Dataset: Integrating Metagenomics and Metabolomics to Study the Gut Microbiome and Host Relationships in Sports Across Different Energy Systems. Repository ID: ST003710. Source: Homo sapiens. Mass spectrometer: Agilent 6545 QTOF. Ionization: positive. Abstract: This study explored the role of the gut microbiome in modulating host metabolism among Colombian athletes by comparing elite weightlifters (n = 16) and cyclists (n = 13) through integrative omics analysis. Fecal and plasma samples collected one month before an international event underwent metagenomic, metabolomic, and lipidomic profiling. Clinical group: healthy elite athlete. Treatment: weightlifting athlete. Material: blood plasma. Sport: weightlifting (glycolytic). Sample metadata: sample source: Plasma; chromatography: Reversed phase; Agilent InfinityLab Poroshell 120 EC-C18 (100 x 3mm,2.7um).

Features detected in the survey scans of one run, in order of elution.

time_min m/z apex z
16.16 850.607 1.9e3 -
16.18 612.470 6.0e3 1
16.18 405.373 4.8e3 1
16.18 748.613 2.4e3 -
16.18 766.690 1.6e3 -
16.18 610.184 1.5e3 -
16.18 749.581 1.3e3 -
16.19 645.467 6.6e3 2
16.19 184.088 3.8e3 -
16.19 812.731 2.6e3 -
16.19 256.300 1.8e3 -
16.19 85.102 1.6e3 -
16.19 750.620 1.6e3 -
16.19 556.443 1.4e3 -
16.21 862.512 2.5e3 -
16.21 554.462 2.4e3 -
16.21 799.639 2.3e3 -
16.22 391.344 2.6e3 -
16.22 805.607 2.3e3 -
16.22 825.652 1.5e3 -
16.24 299.258 5.8e3 -
16.24 568.444 5.5e3 -
16.24 317.269 4.0e3 -
16.24 253.254 3.6e3 -
16.24 263.238 3.2e3 -
16.24 589.445 1.8e3 -
16.26 800.612 4.1e3 1
16.26 95.085 3.6e3 -
16.26 753.563 3.5e3 -
16.26 782.059 2.0e3 -
16.26 592.464 1.8e3 -
16.26 626.574 1.5e3 -
16.26 540.445 1.4e3 -
16.26 825.587 1.2e3 -
16.27 666.641 6.8e3 1
16.27 159.065 6.1e3 -
16.27 590.453 3.4e3 -
16.27 441.322 2.8e3 -
16.27 523.324 2.5e3 -
16.27 755.588 2.0e3 -
16.27 408.369 1.8e3 -
16.27 789.702 1.6e3 -
16.27 795.066 1.6e3 -
16.27 587.458 1.4e3 -
16.29 523.436 6.6e3 1
16.29 495.405 5.4e3 1
16.29 309.279 5.3e3 -
16.29 601.477 2.9e3 -
16.29 753.571 2.8e3 -
16.29 477.394 2.6e3 -
16.29 801.683 2.5e3 -
16.29 149.036 1.8e3 -
16.29 150.026 1.7e3 -
16.31 524.418 7.6e3 1
16.31 520.429 1.8e3 -
16.31 716.523 1.8e3 -
16.31 388.358 1.6e3 -
16.32 281.051 7.3e3 1
16.32 371.102 6.3e3 1
16.32 297.082 5.6e3 -
16.32 284.295 5.5e3 -
16.32 223.064 5.0e3 -
16.32 552.198 4.9e3 1
16.32 642.631 4.8e3 1
16.32 813.736 2.1e3 -
16.32 575.501 2.0e3 -
16.32 419.353 1.7e3 -
16.32 721.594 1.4e3 -
16.34 748.621 2.2e3 -
16.34 570.913 2.1e3 -
16.34 821.535 1.8e3 -
16.34 875.653 1.6e3 -
16.34 595.138 1.5e3 -
16.34 883.643 1.3e3 -
16.36 580.428 5.1e3 -
16.36 756.587 5.0e3 -
16.36 799.603 3.9e3 -
16.36 197.190 2.6e3 -
16.36 740.549 2.6e3 -
16.36 658.522 2.2e3 -
16.36 628.508 1.9e3 -
16.36 212.238 1.8e3 -
16.36 864.509 1.7e3 -
16.36 770.507 1.6e3 -
16.37 480.390 7.1e3 -
16.37 773.651 2.6e3 -
16.37 777.575 1.9e3 -
16.37 825.485 1.9e3 -
16.37 792.700 1.8e3 -
16.37 732.662 1.6e3 -
16.39 1096.794 4.5e3 1
16.39 557.456 4.0e3 -
16.39 548.901 2.9e3 2
16.39 742.625 2.9e3 -
16.39 536.166 1.3e3 -
16.41 837.620 7.7e3 -
16.41 748.531 3.4e3 -
16.41 687.202 1.5e3 -
16.41 499.405 1.2e3 -
16.42 372.294 2.3e3 -
16.42 177.113 2.2e3 -
16.42 577.518 1.5e3 -
16.42 740.388 1.3e3 -
16.44 436.364 5.3e3 -
16.44 728.578 4.2e3 -
16.44 1052.769 3.6e3 -
16.44 526.887 3.5e3 2
16.44 833.646 3.3e3 -
16.44 122.054 1.6e3 -
16.44 755.559 1.3e3 -
16.46 774.658 2.2e3 -
16.46 391.343 1.8e3 -
16.46 195.122 1.4e3 -
16.46 850.627 1.3e3 -
16.46 802.572 1.2e3 -
16.47 355.070 7.5e3 -
16.47 356.071 3.3e3 -
16.47 748.580 3.1e3 -
16.47 549.452 2.9e3 -
16.47 993.750 2.7e3 -
16.47 756.632 1.5e3 -
16.47 543.430 1.4e3 -
16.49 523.437 6.2e3 -
16.49 1008.742 4.6e3 1
16.49 504.876 4.6e3 2
16.49 319.300 3.9e3 -
16.49 357.069 2.3e3 -
16.49 675.510 1.9e3 -
16.49 712.558 1.5e3 -
16.51 495.405 7.0e3 -
16.51 850.252 4.9e3 1
16.51 610.506 3.5e3 -
16.51 815.694 3.1e3 -
16.51 836.666 2.6e3 -
16.51 717.560 2.0e3 -
16.51 746.507 1.7e3 -
16.52 615.461 6.9e3 -
16.52 491.375 6.2e3 2
16.52 267.269 6.1e3 -
16.52 519.404 4.2e3 -
16.52 441.298 3.6e3 -
16.52 95.086 2.4e3 -
16.52 111.117 2.3e3 -
16.52 85.102 2.2e3 -
16.52 149.037 2.2e3 -
16.52 435.369 1.9e3 -
16.52 457.351 1.7e3 -
16.52 543.401 1.7e3 -
16.52 633.468 1.6e3 -
16.52 619.491 1.6e3 -
16.52 149.058 1.4e3 -
16.54 964.715 5.7e3 1
16.54 773.624 4.6e3 -
16.54 617.475 4.4e3 -
16.54 452.396 3.6e3 -
16.54 71.086 3.4e3 -
16.54 150.027 2.7e3 -
16.54 816.636 2.5e3 -
16.54 123.117 2.4e3 -
16.54 844.620 2.2e3 -
16.54 573.451 2.2e3 -
16.54 817.641 2.2e3 -
16.54 589.445 2.1e3 -
16.54 823.604 2.1e3 -
16.54 295.228 1.9e3 -
16.54 375.312 1.9e3 -
16.54 831.631 1.6e3 -
16.54 628.513 1.5e3 -
16.55 751.561 5.2e3 -
16.55 547.521 4.0e3 -
16.55 327.382 3.5e3 -
16.55 799.638 2.4e3 -
16.55 682.512 2.2e3 -
16.55 135.117 2.1e3 -
16.55 800.579 2.0e3 -
16.55 750.599 1.9e3 -
16.55 256.300 1.8e3 -
16.55 826.574 1.8e3 -
16.55 802.620 1.5e3 -
16.55 285.335 1.4e3 -
16.55 828.673 1.3e3 -
16.57 920.690 5.9e3 1
16.57 256.264 4.8e3 -
16.57 469.360 3.8e3 -
16.57 460.848 3.2e3 -
16.57 776.616 2.3e3 -
16.57 767.693 2.1e3 -
16.57 340.394 1.8e3 -
16.57 792.718 1.6e3 -
16.57 212.237 1.5e3 -
16.59 505.427 4.9e3 -
16.59 524.442 2.9e3 -
16.59 547.435 2.1e3 -
16.59 805.616 1.9e3 -
16.59 749.584 1.5e3 -
16.59 520.335 1.3e3 -
16.60 210.186 3.4e3 -
16.60 777.582 3.0e3 -
16.60 454.374 2.9e3 -
16.60 692.620 2.8e3 -
16.60 753.570 2.8e3 -
16.60 728.522 2.4e3 -
16.60 870.652 2.4e3 -
16.60 719.537 2.3e3 -
16.60 717.591 1.9e3 -
16.60 57.935 1.3e3 -
16.62 630.194 7.7e3 1
16.62 223.064 6.1e3 -
16.62 553.391 4.1e3 -
16.62 332.350 1.8e3 -
16.62 930.489 1.6e3 -
16.62 536.165 1.6e3 -
16.62 738.546 1.5e3 -
16.62 1074.302 1.2e3 -
16.64 542.427 4.0e3 -
16.64 687.202 2.4e3 -
16.64 748.610 2.1e3 -
16.64 207.033 2.0e3 -
16.65 425.306 6.6e3 -
16.65 304.334 2.0e3 -
16.67 747.574 6.4e3 -
16.67 826.625 4.0e3 1
16.67 121.028 2.8e3 -
16.67 699.598 1.6e3 -
16.67 721.563 1.2e3 -
16.69 338.378 4.5e3 -
16.69 155.070 3.4e3 -
16.69 565.568 2.6e3 -
16.69 127.149 1.7e3 -
16.69 381.301 1.6e3 -
16.70 425.363 5.1e3 -
16.70 445.120 4.6e3 -
16.70 659.463 2.9e3 -
16.70 816.644 2.1e3 -
16.70 135.116 2.0e3 -
16.70 825.653 1.5e3 -
16.70 447.119 1.4e3 -
16.70 870.528 1.3e3 -
16.72 496.421 4.3e3 -
16.72 924.273 2.7e3 -
16.72 149.035 2.5e3 -
16.72 263.237 2.3e3 -
16.72 790.688 1.8e3 -
16.72 840.638 1.7e3 -
16.72 522.424 1.7e3 -
16.72 778.609 1.4e3 -
16.74 747.608 5.5e3 -
16.74 776.579 5.2e3 -
16.74 802.590 2.6e3 1
16.74 925.272 2.5e3 1
16.74 850.605 2.1e3 -
16.74 122.054 1.8e3 -
16.74 127.075 1.7e3 -
16.75 685.204 6.0e3 -
16.75 686.202 4.7e3 -
16.75 824.649 2.8e3 -
16.75 637.452 2.6e3 -
16.75 790.677 1.7e3 -
16.75 732.651 1.7e3 -
16.75 501.379 1.6e3 -
16.75 352.339 1.6e3 -
16.75 862.788 1.6e3 -
16.77 753.584 2.7e3 -
16.77 774.542 2.6e3 -
16.77 420.320 2.4e3 -
16.77 435.346 2.3e3 -
16.77 774.654 1.8e3 -
16.77 858.545 1.7e3 -
16.77 826.663 1.7e3 -
16.77 751.618 1.7e3 -
16.77 185.118 1.6e3 -
16.77 393.322 1.5e3 -
16.77 566.570 1.3e3 -
16.79 654.604 5.6e3 1
16.79 701.609 2.3e3 -
16.79 902.463 2.2e3 -
16.79 883.641 2.0e3 -
16.79 503.378 1.6e3 -
16.79 924.481 1.4e3 -
16.80 684.204 7.0e3 -
16.80 826.562 2.1e3 -
16.80 888.486 1.9e3 -
16.80 819.514 1.8e3 -
16.80 920.467 1.5e3 -
16.80 692.562 1.4e3 -
16.82 488.396 3.7e3 -
16.82 778.576 3.3e3 -
16.82 547.403 3.2e3 -
16.82 327.254 2.5e3 -
16.82 563.429 2.3e3 -
16.82 497.424 2.2e3 -
16.82 749.534 2.2e3 -
16.82 600.469 1.6e3 -
16.84 521.424 6.2e3 -
16.84 992.751 3.4e3 -
16.84 858.651 3.1e3 1
16.84 615.519 2.5e3 -
16.84 637.502 2.3e3 -
16.84 601.440 2.0e3 -
16.85 774.598 7.9e3 -
16.85 818.512 2.6e3 -
16.85 912.659 1.9e3 -
16.85 891.500 1.9e3 -
16.85 80.940 1.7e3 -
16.85 796.734 1.5e3 -
16.85 897.983 1.5e3 -
16.87 540.448 4.7e3 1
16.87 505.426 3.2e3 -
16.87 593.426 2.4e3 -
16.87 62.929 2.0e3 -
16.87 620.496 2.0e3 -
16.87 543.401 1.8e3 -
16.87 750.610 1.7e3 -
16.87 840.588 1.7e3 -
16.87 617.519 1.6e3 -
16.87 998.289 1.6e3 -
16.87 708.559 1.3e3 -
16.88 983.259 3.0e3 -
16.88 949.469 2.4e3 -
16.88 932.507 2.3e3 -
16.88 545.404 1.8e3 -
16.88 878.699 1.4e3 -
16.90 465.392 5.7e3 -
16.90 425.400 3.6e3 -
16.90 850.251 3.4e3 -
16.90 913.326 2.4e3 -
16.90 97.101 2.4e3 -
16.90 177.113 2.3e3 -
16.90 283.263 2.2e3 -
16.90 857.588 2.1e3 -
16.90 928.000 2.0e3 -
16.90 263.238 2.0e3 -
16.90 792.707 1.6e3 -
16.90 265.252 1.5e3 -
16.90 790.693 1.5e3 -
16.90 842.495 1.4e3 -
16.92 281.248 7.8e3 -
16.92 607.392 5.0e3 -
16.92 674.506 3.9e3 -
16.92 851.252 3.0e3 1
16.92 927.337 2.0e3 3
16.92 721.507 1.9e3 -
16.92 825.655 1.7e3 -
16.92 543.428 1.7e3 -
16.93 299.351 5.5e3 -
16.93 586.452 4.6e3 -
16.93 671.469 4.0e3 1
16.93 682.488 3.8e3 -
16.93 271.320 3.5e3 -
16.93 774.638 2.9e3 -
16.93 102.091 2.3e3 -
16.93 854.626 2.2e3 -
16.93 573.443 2.1e3 -
16.93 711.538 1.8e3 -
16.93 1000.288 1.7e3 -
16.93 753.590 1.6e3 -
16.95 858.497 7.5e3 -
16.95 401.342 5.0e3 -
16.95 840.486 4.8e3 -
16.95 948.467 4.6e3 -
16.95 701.411 3.7e3 -
16.95 507.428 3.0e3 -
16.95 720.588 2.4e3 -
16.95 212.238 2.1e3 -
16.95 985.256 1.8e3 -
16.95 976.496 1.7e3 -
16.95 736.539 1.4e3 -
16.97 709.516 5.7e3 1
16.97 584.474 5.6e3 1
16.97 798.629 5.2e3 1
16.97 1014.767 3.9e3 -
16.97 738.572 3.1e3 1
16.97 754.557 2.8e3 -
16.97 701.601 2.3e3 -
16.97 950.477 2.2e3 -
16.97 734.617 1.9e3 -
16.97 900.802 1.9e3 -
16.97 887.529 1.8e3 -
16.97 779.575 1.8e3 -
16.98 547.436 7.7e3 -
16.98 463.400 5.3e3 -
16.98 778.582 2.8e3 -
16.98 608.394 2.6e3 -
16.98 868.515 2.5e3 -
16.98 233.154 2.3e3 -
16.98 856.716 2.1e3 -
16.98 694.497 2.1e3 -
16.98 903.465 2.0e3 -
16.98 878.478 1.9e3 -
16.98 891.501 1.9e3 -
16.98 999.290 1.7e3 -
16.98 809.737 1.6e3 -
17.00 569.420 4.6e3 -
17.00 896.453 4.6e3 -
17.00 688.499 4.2e3 -
17.00 982.258 3.1e3 -
17.00 403.359 2.6e3 -
17.00 830.615 2.3e3 -
17.00 802.595 2.1e3 -
17.00 399.251 2.0e3 -
